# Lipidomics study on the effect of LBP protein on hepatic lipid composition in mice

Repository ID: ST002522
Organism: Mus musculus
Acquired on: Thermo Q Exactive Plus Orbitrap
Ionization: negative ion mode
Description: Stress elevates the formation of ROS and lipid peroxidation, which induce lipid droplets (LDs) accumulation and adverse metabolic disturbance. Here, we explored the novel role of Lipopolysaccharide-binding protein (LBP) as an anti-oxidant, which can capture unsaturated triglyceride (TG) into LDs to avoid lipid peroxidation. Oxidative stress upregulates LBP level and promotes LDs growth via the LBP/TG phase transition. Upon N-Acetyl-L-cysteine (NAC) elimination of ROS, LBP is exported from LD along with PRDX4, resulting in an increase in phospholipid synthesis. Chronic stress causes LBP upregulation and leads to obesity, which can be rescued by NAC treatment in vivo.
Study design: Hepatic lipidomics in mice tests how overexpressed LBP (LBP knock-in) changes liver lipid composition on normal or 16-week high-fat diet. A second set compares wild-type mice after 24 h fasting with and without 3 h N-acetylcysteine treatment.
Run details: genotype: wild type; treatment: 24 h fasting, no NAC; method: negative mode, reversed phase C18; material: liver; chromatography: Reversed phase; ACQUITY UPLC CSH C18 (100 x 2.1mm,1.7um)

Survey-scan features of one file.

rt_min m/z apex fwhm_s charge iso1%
4.21 424.9115 7.3e4 31 - -
4.21 417.2080 7.0e4 8 - -
4.21 404.9222 6.9e4 19 - -
4.21 271.1914 6.7e4 36 - -
4.21 437.2005 6.4e4 8 - -
4.21 604.8727 6.0e4 17 - -
4.21 473.3070 5.5e4 33 - -
4.23 440.8888 4.1e5 31 - -
4.23 612.3957 4.0e5 13 1 31
4.23 520.9101 2.4e5 29 - -
4.23 433.1130 2.4e5 13 - -
4.23 394.8911 2.1e5 30 - -
4.23 362.9408 2.0e5 26 - -
4.23 391.8707 1.7e5 23 1 41
4.23 582.4794 1.5e5 8 - -
4.23 644.8520 1.3e5 27 - -
4.23 354.1674 1.3e5 13 - -
4.23 301.2383 1.3e5 12 - -
4.23 242.1759 1.2e5 26 - -
4.23 592.4020 1.1e5 11 1 44
4.23 404.8818 8.7e4 25 - -
4.23 372.1554 8.1e4 13 - -
4.23 677.4247 7.3e4 7 - -
4.23 520.2657 7.2e4 23 - -
4.23 417.1183 6.8e4 11 - -
4.23 323.2204 6.6e4 10 - -
4.23 372.1377 6.5e4 10 - -
4.23 787.5527 6.2e4 11 - -
4.23 231.9177 5.9e4 14 - -
4.23 727.4075 5.5e4 10 - -
4.25 582.8814 2.7e5 31 - -
4.25 347.2407 1.6e5 11 - -
4.25 650.8685 1.4e5 27 - -
4.25 429.1125 8.7e4 13 - -
4.25 221.9025 8.4e4 19 - -
4.25 406.8810 7.2e4 21 - -
4.25 395.2212 6.7e4 11 - -
4.27 316.9477 4.4e5 31 - -
4.27 294.1789 2.0e5 47 - -
4.27 294.9532 1.5e5 25 - -
4.27 536.8837 8.6e4 29 - -
4.27 405.2676 6.6e4 8 - -
4.27 248.9217 6.4e4 23 - -
4.30 620.4119 7.0e5 6 1 47
4.30 310.9308 4.4e5 36 - -
4.30 635.5070 2.4e5 6 - -
4.30 609.4911 2.0e5 6 - -
4.30 701.3451 1.8e5 8 1 39
4.30 530.8668 1.7e5 27 - -
4.30 763.5524 1.6e5 14 - -
4.30 328.9036 1.5e5 30 - -
4.30 368.3169 1.5e5 22 1 29
4.30 472.1763 1.4e5 11 - -
4.30 464.8785 1.2e5 30 - -
4.30 288.9363 1.2e5 30 - -
4.30 221.1543 1.2e5 44 - -
4.30 526.8488 1.0e5 33 - -
4.30 598.8553 1.0e5 27 - -
4.30 929.5767 9.5e4 18 - -
4.30 439.8883 9.3e4 21 - -
4.30 415.2276 8.5e4 6 - -
4.30 260.9163 7.1e4 29 - -
4.30 345.9089 5.5e4 14 - -
4.32 646.4277 7.5e5 7 1 53
4.32 514.8930 4.9e5 33 1 10
4.32 693.5488 4.2e5 8 1 25
4.32 534.3565 4.1e5 15 1 31
4.32 695.5647 2.6e5 17 1 45
4.32 410.1767 2.4e5 6 - -
4.32 399.2556 2.0e5 10 1 25
4.32 402.1442 1.6e5 10 - -
4.32 429.1791 1.4e5 11 - -
4.32 349.2361 1.2e5 11 - -
4.32 443.2233 1.1e5 7 - -
4.32 373.2561 1.0e5 10 - -
4.32 417.2240 9.8e4 10 - -
4.32 401.1486 9.0e4 5 - -
4.32 338.1972 8.9e4 29 - -
4.32 311.2016 8.4e4 33 - -
4.32 692.5525 7.0e4 8 - -
4.32 330.8990 6.7e4 31 - -
4.32 594.8371 6.3e4 30 - -
4.32 600.8547 5.5e4 18 - -
4.32 694.6353 5.4e4 37 - -
4.34 787.4563 5.2e5 12 1 51
4.34 339.1997 2.4e5 23 1 25
4.34 377.2727 2.4e5 26 1 21
4.34 446.3307 2.1e5 11 - -
4.34 563.5049 2.0e5 7 1 51
4.34 536.1691 2.0e5 18 1 32
4.34 456.3015 1.9e5 15 - -
4.34 449.1613 1.6e5 20 - -
4.34 477.3411 1.6e5 22 - -
4.34 599.1261 1.5e5 9 - -
4.34 462.8794 1.4e5 33 3 81
4.34 398.8862 1.2e5 31 - -
4.34 812.5077 9.7e4 16 - -
4.34 545.2716 8.2e4 8 - -
4.34 297.1528 8.0e4 18 - -
4.34 456.8622 8.0e4 27 - -
4.34 526.2867 7.4e4 19 - -
4.34 677.1392 7.1e4 19 - -
4.34 599.3213 6.9e4 13 - -
4.34 337.2051 6.5e4 18 - -
4.34 492.8988 6.4e4 31 - -
4.34 412.8522 6.1e4 15 - -
4.34 319.2276 6.0e4 21 - -
4.37 457.2978 7.1e5 16 1 28
4.37 446.9058 5.6e5 33 - -
4.37 229.9369 3.7e5 23 - -
4.37 452.9227 3.7e5 30 - -
4.37 472.3469 3.4e5 11 1 41
4.37 508.8761 3.1e5 29 - -
4.37 813.4714 2.8e5 11 1 55
4.37 325.1842 2.7e5 25 1 36
4.37 463.3254 2.6e5 25 1 22
4.37 466.1873 2.5e5 11 - -
4.37 794.4990 2.1e5 12 1 56
4.37 493.2056 1.9e5 11 1 21
4.37 309.1739 1.8e5 29 - -
4.37 449.3095 1.5e5 20 1 37
4.37 360.8808 1.4e5 21 - -
4.37 524.2992 1.4e5 9 - -
4.37 568.2683 1.2e5 15 - -
4.37 544.2683 1.2e5 9 - -
4.37 353.2001 1.2e5 18 - -
4.37 660.4294 1.2e5 13 1 62
4.37 767.4379 1.1e5 9 - -
4.37 455.1283 8.3e4 19 - -
4.37 326.9036 8.2e4 25 - -
4.37 514.2238 8.1e4 12 - -
4.37 463.2730 7.6e4 9 - -
4.37 766.4402 7.6e4 12 - -
4.37 428.3169 7.4e4 21 - -
4.37 325.9062 7.3e4 25 - -
4.37 765.4381 6.8e4 14 - -
4.37 764.4382 6.3e4 11 - -
4.37 327.2173 6.2e4 29 - -
4.37 279.1631 5.4e4 22 - -
4.39 208.0645 7.9e5 25 1 9
4.39 500.2784 7.5e5 13 1 28
4.39 242.9433 5.4e5 33 - -
4.39 639.5575 3.2e5 11 1 56
4.39 311.1686 2.5e5 15 - -
4.39 927.5593 2.3e5 14 1 52
4.39 842.2821 2.0e5 14 1 57
4.39 627.4052 1.4e5 11 - -
4.39 233.9355 1.4e5 23 - -
4.39 454.3226 1.4e5 19 - -
4.39 581.3713 1.1e5 12 1 53
4.39 440.3204 1.1e5 12 - -
4.39 388.8753 9.8e4 22 - -
4.39 424.1772 9.5e4 19 - -
4.39 344.8646 9.1e4 22 - -
4.39 802.5609 8.8e4 26 - -
4.39 810.4933 8.8e4 16 1 63
4.39 729.4578 8.3e4 12 - -
4.39 379.9218 8.0e4 29 - -
4.39 807.5593 7.8e4 12 - -
4.39 693.6238 7.8e4 18 - -
4.39 727.4561 7.8e4 11 - -
4.39 391.2255 7.6e4 25 - -
4.39 236.0959 7.5e4 23 - -
4.39 482.2262 7.3e4 13 - -
4.39 400.9091 7.2e4 33 - -
4.39 384.1769 6.8e4 16 - -
4.39 483.2731 6.1e4 8 - -
4.41 478.2940 8.3e5 12 1 24
4.41 390.8704 5.8e5 23 - -
4.41 473.2693 4.5e5 9 1 28
4.41 248.9607 3.8e5 33 - -
4.41 384.9352 3.7e5 30 - -
4.41 327.2536 2.8e5 15 - -
4.41 498.2291 2.7e5 11 1 42
4.41 476.2783 2.6e5 13 1 25
4.41 576.8642 2.2e5 30 - -
4.41 843.4896 2.0e5 11 - -
4.41 601.4124 1.3e5 13 - -
4.41 464.3138 1.0e5 16 - -
4.41 524.8496 8.4e4 29 - -
4.41 334.8973 6.4e4 23 - -
4.41 322.8866 6.4e4 31 - -
4.41 506.3255 6.1e4 9 - -
4.41 447.2712 5.8e4 8 - -
4.41 884.5641 5.7e4 20 1 71
4.41 307.0360 5.6e4 34 - -
4.41 443.3011 5.4e4 33 - -
4.43 1470.1823 8.2e5 15 1 84
4.43 780.5222 6.8e5 13 1 65
4.43 403.3064 4.9e5 11 1 26
4.43 743.3653 4.5e5 12 1 54
4.43 304.9139 3.7e5 33 - -
4.43 397.1686 2.7e5 19 - -
4.43 859.5709 2.3e5 15 1 51
4.43 372.9014 1.8e5 31 - -
4.43 841.4897 1.5e5 12 - -
4.43 386.2370 1.3e5 26 - -
4.43 697.3602 1.3e5 12 1 47
4.43 1081.9053 1.2e5 9 1 63
4.43 1063.6568 1.1e5 13 1 88
